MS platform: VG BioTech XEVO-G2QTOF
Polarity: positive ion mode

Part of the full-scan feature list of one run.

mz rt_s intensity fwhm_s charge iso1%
88.113 129 4.2e2 3 - -
272.074 129 3.7e2 1 - -
271.084 129 8.5e2 1 - -
141.960 130 5.8e2 3 - -
202.948 130 4.3e2 3 - -
308.198 130 4.3e2 2 - -
271.082 130 1.0e3 1 - -
202.954 130 5.3e2 3 - -
538.139 130 5.9e2 1 - -
158.004 131 4.9e2 4 - -
193.071 131 3.6e2 2 - -
158.001 131 3.6e2 1 - -
308.197 131 4.2e2 1 - -
186.957 131 4.2e2 1 - -
139.040 131 5.5e2 2 - -
252.139 131 6.2e2 1 - -
163.041 131 5.8e2 1 - -
111.020 132 4.0e2 1 - -
182.985 132 3.7e2 2 - -
202.955 132 4.5e2 1 1 23
106.066 132 4.1e2 3 - -
128.948 132 4.3e2 1 - -
141.959 133 5.2e2 2 - -
247.131 133 9.8e2 1 - -
130.967 133 8.0e2 20 - -
163.043 133 3.9e2 1 - -
128.951 134 6.5e2 12 - -
163.038 134 6.2e2 4 - -
368.102 134 3.6e2 1 - -
188.127 134 4.0e2 3 - -
252.144 134 1.0e3 1 - -
234.112 134 3.7e2 1 - -
202.952 135 6.7e2 5 - -
308.091 135 4.2e2 1 - -
163.036 135 5.7e2 1 - -
186.957 135 3.8e2 3 - -
182.982 135 4.8e2 1 - -
103.054 136 4.7e2 2 - -
103.057 138 5.6e2 2 - -
485.215 138 3.9e2 1 - -
542.217 138 7.1e2 1 - -
542.231 139 5.3e2 2 1 26
202.953 139 5.9e2 5 - -
169.976 140 4.7e2 1 - -
415.096 140 3.7e2 1 - -
110.020 140 4.6e2 1 - -
165.057 140 4.6e2 1 - -
158.085 140 3.7e2 1 - -
128.954 140 4.5e2 1 - -
158.001 142 5.3e2 2 - -
186.958 142 4.8e2 1 - -
128.951 142 6.6e2 7 - -
202.948 143 4.8e2 1 - -
186.959 143 4.3e2 1 - -
182.986 144 4.5e2 3 - -
279.137 144 5.2e2 2 1 20
130.967 144 9.2e2 5 - -
166.090 144 4.8e2 1 - -
182.980 144 3.7e2 1 - -
202.111 145 4.4e2 2 - -
202.107 146 5.5e2 2 - -
234.113 146 7.1e2 3 - -
692.184 146 3.8e2 1 - -
355.106 146 3.6e2 0 - -
249.125 146 4.0e2 2 - -
518.142 147 4.4e2 2 - -
186.956 147 3.8e2 1 - -
234.116 147 6.7e2 1 - -
158.003 147 6.1e2 5 - -
202.952 147 5.3e2 3 - -
709.205 147 5.7e2 1 - -
518.137 147 8.2e2 1 - -
169.977 147 5.2e2 2 - -
177.055 147 3.6e2 1 - -
709.190 148 7.0e2 2 - -
499.133 148 7.3e2 2 - -
705.181 148 4.1e2 1 - -
220.122 148 5.8e2 1 - -
341.066 148 4.5e2 1 - -
518.146 148 7.6e2 1 - -
499.125 148 7.8e2 3 - -
518.139 149 7.9e2 2 - -
202.949 149 4.1e2 1 - -
481.203 149 6.5e2 1 - -
710.204 149 5.3e2 1 - -
341.070 149 6.0e2 1 - -
337.090 149 5.9e2 2 - -
689.177 149 4.1e2 2 - -
707.172 149 3.9e2 1 - -
499.114 149 6.0e2 1 1 48
110.020 149 5.2e2 4 - -
705.170 149 7.5e2 2 - -
341.063 149 4.8e2 2 - -
202.952 150 6.3e2 2 - -
499.122 150 7.7e2 1 - -
273.061 150 4.7e2 3 - -
169.975 150 4.0e2 0 - -
141.959 150 5.0e2 1 - -
481.207 150 4.2e2 1 - -
111.020 151 4.8e2 1 - -
308.089 151 4.6e2 3 - -
707.187 151 4.1e2 1 - -
235.146 151 5.1e2 2 - -
337.095 151 4.7e2 1 - -
518.137 151 4.1e2 1 - -
398.201 151 4.4e2 2 - -
141.959 151 3.8e2 2 - -
186.957 152 3.9e2 2 - -
705.175 152 4.0e2 1 - -
182.983 153 4.6e2 1 - -
158.003 153 6.7e2 2 - -
169.978 154 5.4e2 5 - -
517.130 154 4.2e2 3 1 27
111.021 154 3.9e2 3 - -
202.955 154 5.1e2 1 - -
517.143 155 4.6e2 2 - -
186.956 155 3.7e2 4 - -
141.960 155 3.7e2 2 - -
130.969 155 6.6e2 1 - -
709.201 155 4.2e2 2 - -
158.004 155 7.0e2 4 - -
202.951 156 5.0e2 3 - -
128.952 156 5.8e2 5 - -
517.137 156 3.8e2 2 - -
202.957 157 4.6e2 2 - -
308.094 158 3.7e2 2 - -
355.088 158 5.0e2 0 - -
449.043 159 9.1e2 2 - -
409.022 159 4.1e2 1 - -
709.196 159 5.6e2 1 - -
193.071 159 9.0e2 2 - -
760.104 159 6.7e2 1 - -
499.125 159 4.4e2 1 - -
400.173 159 3.6e2 0 - -
157.050 159 6.8e2 3 - -
450.048 159 3.8e2 1 - -
129.056 159 6.3e2 1 - -
763.115 159 9.9e2 5 - -
761.100 159 4.5e2 1 - -
130.968 159 3.9e2 1 - -
1117.229 159 6.8e2 1 - -
298.096 159 6.1e2 2 - -
709.208 159 4.6e2 1 - -
307.085 159 3.6e2 2 - -
499.118 160 6.0e2 1 - -
709.183 160 3.9e2 1 - -
551.127 160 4.9e2 2 2 50
229.157 160 4.6e2 2 - -
298.104 160 4.6e2 2 - -
288.014 160 5.1e2 1 - -
395.056 160 4.4e2 1 - -
1116.239 160 3.7e2 1 - -
1118.198 160 7.2e2 1 - -
325.086 160 5.4e2 1 - -
182.053 160 7.3e2 3 - -
139.038 160 3.6e2 1 - -
193.074 160 4.6e2 1 - -
1114.180 161 3.7e2 2 - -
763.104 161 6.1e2 1 - -
377.077 161 3.9e2 1 - -
1119.212 161 5.7e2 0 - -
551.122 161 3.8e2 2 - -
1472.295 161 4.9e2 1 - -
183.066 161 9.6e2 2 - -
517.132 161 1.0e3 2 - -
1114.197 161 4.1e2 1 - -
708.181 161 3.6e2 2 - -
335.077 162 6.6e2 4 - -
391.050 162 5.6e2 2 - -
141.959 162 5.2e2 3 - -
689.173 162 4.8e2 2 - -
1472.323 162 5.1e2 1 - -
135.044 162 8.8e2 2 - -
1118.246 162 4.5e2 1 - -
1115.224 162 4.2e2 1 - -
498.107 162 4.0e2 1 - -
500.128 162 7.5e2 3 - -
1471.291 162 7.1e2 1 - -
1119.222 162 5.4e2 3 - -
186.057 162 3.6e2 2 - -
157.050 162 4.3e2 2 - -
763.123 162 6.8e2 1 - -
709.186 162 5.8e2 1 1 34
1114.216 162 4.1e2 1 - -
139.040 162 3.8e2 1 - -
1115.195 162 1.0e3 4 - -
517.144 162 6.0e2 2 - -
401.164 162 4.6e2 1 - -
307.085 162 4.1e2 2 - -
1470.284 162 4.2e2 2 - -
1471.311 163 7.6e2 4 - -
762.114 163 6.2e2 1 - -
601.085 163 4.3e2 4 - -
288.019 163 6.6e2 3 - -
709.194 163 6.5e2 2 - -
135.045 163 6.4e2 2 - -
1115.214 163 8.7e2 1 - -
691.189 163 3.9e2 1 - -
1114.196 163 5.6e2 1 - -
1471.325 163 4.9e2 1 - -
335.075 164 6.5e2 2 - -
289.112 164 4.3e2 2 - -
163.009 164 4.1e2 1 - -
449.209 164 3.8e2 1 - -
408.016 164 5.5e2 1 - -
691.177 164 5.1e2 1 - -
1114.181 164 5.0e2 1 - -
1116.235 164 3.8e2 1 - -
335.082 164 4.7e2 1 1 20
307.079 164 3.7e2 1 - -
517.127 164 3.7e2 2 - -
691.187 164 9.0e2 3 - -
551.129 164 4.1e2 3 - -
354.095 165 8.5e2 2 - -
354.102 165 7.0e2 1 - -
763.107 165 4.2e2 1 - -
165.046 165 6.7e2 2 - -
289.112 165 4.3e2 1 - -
307.083 165 3.7e2 1 - -
709.199 165 3.9e2 1 - -
762.091 165 4.5e2 1 - -
354.090 166 6.4e2 2 - -
288.014 166 4.4e2 1 - -
356.118 166 4.0e2 1 - -
408.010 166 4.7e2 2 - -
182.984 166 3.6e2 2 - -
287.113 167 7.8e2 1 - -
498.010 167 3.7e2 2 - -
287.119 167 7.7e2 1 - -
111.019 167 4.0e2 1 - -
354.102 167 6.0e2 1 - -
325.093 167 4.3e2 1 - -
559.199 167 4.9e2 1 1 57
288.017 168 3.6e2 1 - -
559.193 168 6.4e2 1 1 37
169.977 168 4.3e2 1 - -
146.059 168 7.3e2 1 - -
393.058 169 8.8e2 1 - -
162.056 169 5.9e2 1 - -
146.061 169 5.4e2 2 - -
192.065 169 4.6e2 2 - -
413.146 169 4.2e2 2 - -
128.952 169 4.1e2 1 - -
202.952 169 3.9e2 4 - -
111.021 169 4.8e2 2 - -
181.052 170 3.7e2 2 - -
135.081 170 9.5e2 3 - -
141.959 170 4.3e2 3 - -
169.977 170 3.6e2 5 - -
189.071 170 5.8e2 1 - -
110.021 171 5.5e2 2 - -
158.001 171 5.8e2 1 - -
202.950 171 4.4e2 0 - -
169.979 172 4.8e2 1 - -
465.099 173 7.6e2 1 - -
195.063 173 5.5e2 1 - -
182.985 173 4.0e2 3 - -
195.066 174 6.1e2 1 - -
393.062 174 4.2e2 4 - -
186.958 174 4.7e2 1 - -
158.003 174 5.8e2 4 - -
465.106 174 9.4e2 3 - -
320.156 174 8.7e2 2 - -
775.244 174 4.9e2 1 - -
611.163 175 5.4e2 1 1 54
811.169 175 4.3e2 1 - -
265.153 176 3.9e2 0 - -
186.956 176 3.6e2 2 - -
776.240 176 4.1e2 1 - -
169.978 176 4.6e2 1 - -
111.019 176 4.1e2 4 - -
776.226 176 5.8e2 3 1 27
466.102 176 4.4e2 1 - -
811.158 176 4.3e2 1 - -
202.952 177 4.2e2 4 - -
628.161 177 4.4e2 2 - -
130.968 177 6.8e2 1 - -
164.046 177 4.2e2 1 - -
611.167 177 4.0e2 1 - -
164.043 178 3.8e2 1 - -
190.085 178 3.6e2 2 - -
111.020 179 5.2e2 3 - -
128.951 179 5.1e2 8 - -
158.003 179 6.0e2 5 - -
186.955 179 4.0e2 1 - -
774.203 179 8.2e2 1 - -
180.102 180 6.4e2 2 - -
355.097 180 4.2e2 2 - -
130.967 181 6.4e2 8 - -
141.957 181 3.6e2 2 - -
130.159 181 6.1e2 3 - -
319.151 181 5.7e2 1 - -
149.072 182 4.0e2 1 - -
795.188 182 4.2e2 1 - -
308.092 182 3.7e2 1 - -
450.109 182 8.6e2 1 1 31
171.994 182 4.1e2 1 - -
339.113 182 8.3e2 1 - -
760.234 182 8.0e2 1 - -
128.953 182 4.9e2 1 - -
795.165 182 5.1e2 3 - -
612.160 183 8.6e2 3 1 40
377.062 183 8.1e2 2 - -
339.107 183 1.0e3 3 1 22
377.068 183 9.1e2 3 1 23
325.046 183 4.0e2 2 2 27
148.044 183 9.2e2 1 - -
612.183 183 5.4e2 1 - -
128.951 184 4.1e2 1 - -
377.058 184 6.0e2 1 - -
175.151 184 4.1e2 1 - -
190.058 184 4.8e2 1 - -
169.982 185 3.7e2 1 - -
353.087 185 5.6e2 1 - -
354.092 185 4.2e2 1 - -
181.050 185 9.7e2 2 - -
611.152 186 6.5e2 1 - -
181.087 186 3.9e2 2 - -
759.212 186 4.3e2 1 - -
128.951 186 4.2e2 7 - -
190.048 186 4.4e2 2 - -
353.085 186 5.0e2 1 - -
169.978 187 4.0e2 5 - -
111.020 187 3.9e2 4 - -
295.131 188 4.1e2 3 - -
131.069 189 9.9e2 3 1 14
344.135 189 8.9e2 3 - -
760.253 190 4.4e2 1 - -
612.145 190 4.3e2 2 - -
450.112 190 7.6e2 3 - -
760.229 190 9.9e2 3 - -
344.129 190 3.9e2 1 - -
795.173 190 4.8e2 1 - -
186.955 190 3.8e2 8 - -
365.057 191 4.5e2 1 - -
158.002 191 4.8e2 1 - -
110.020 191 4.9e2 1 - -
355.106 191 7.2e2 1 - -
449.096 192 4.9e2 0 - -
171.993 192 4.0e2 1 - -
111.021 192 4.3e2 3 - -
369.105 192 4.5e2 1 - -
368.113 192 8.0e2 1 - -
169.978 192 4.5e2 2 - -
449.107 193 4.1e2 1 - -
158.004 193 6.6e2 3 - -
368.100 193 4.2e2 1 - -
414.172 193 3.7e2 1 - -
355.106 193 7.7e2 3 - -
145.029 193 9.0e2 2 - -
408.082 193 6.0e2 1 - -
127.075 193 3.9e2 2 - -
145.025 194 6.5e2 1 - -
179.061 194 4.1e2 1 - -
512.025 194 4.1e2 1 - -
319.131 194 3.8e2 2 - -
368.112 194 9.7e2 2 - -
288.019 194 3.7e2 2 - -
758.210 194 5.6e2 1 - -
169.981 194 3.8e2 1 - -
709.199 194 4.0e2 1 - -
408.077 194 4.5e2 1 - -
757.191 195 6.5e2 1 - -
128.951 195 6.5e2 2 - -
355.101 195 4.8e2 1 - -
195.063 195 5.7e2 1 - -
195.067 196 8.0e2 1 - -
111.020 196 4.2e2 2 - -
757.241 196 3.9e2 0 - -
420.185 196 1.0e3 2 - -
441.117 196 1.0e3 3 1 17
178.060 197 5.8e2 1 - -
457.109 198 4.5e2 2 - -
374.150 198 4.2e2 1 - -
147.042 198 5.9e2 1 - -
395.074 198 8.2e2 2 - -
169.979 198 5.8e2 1 - -
165.055 198 3.9e2 3 - -
147.044 199 4.5e2 2 - -
186.956 199 3.6e2 1 - -
171.994 199 3.7e2 2 - -
130.967 200 6.8e2 6 - -
127.073 200 3.6e2 1 - -
182.986 200 3.8e2 2 - -
225.077 200 3.6e2 2 - -
196.068 200 4.2e2 2 - -
178.058 201 7.4e2 3 - -
186.958 201 3.8e2 1 - -
186.955 203 3.7e2 2 - -
128.953 203 5.1e2 2 - -
393.062 203 3.7e2 1 - -
209.154 204 9.1e2 3 - -
169.977 204 5.0e2 7 1 16
130.966 205 6.3e2 17 - -
128.948 205 3.9e2 1 - -
225.076 205 5.5e2 3 - -
425.072 205 3.7e2 1 - -
207.068 207 5.8e2 1 - -
130.009 208 3.8e2 1 - -
169.977 208 5.8e2 7 - -
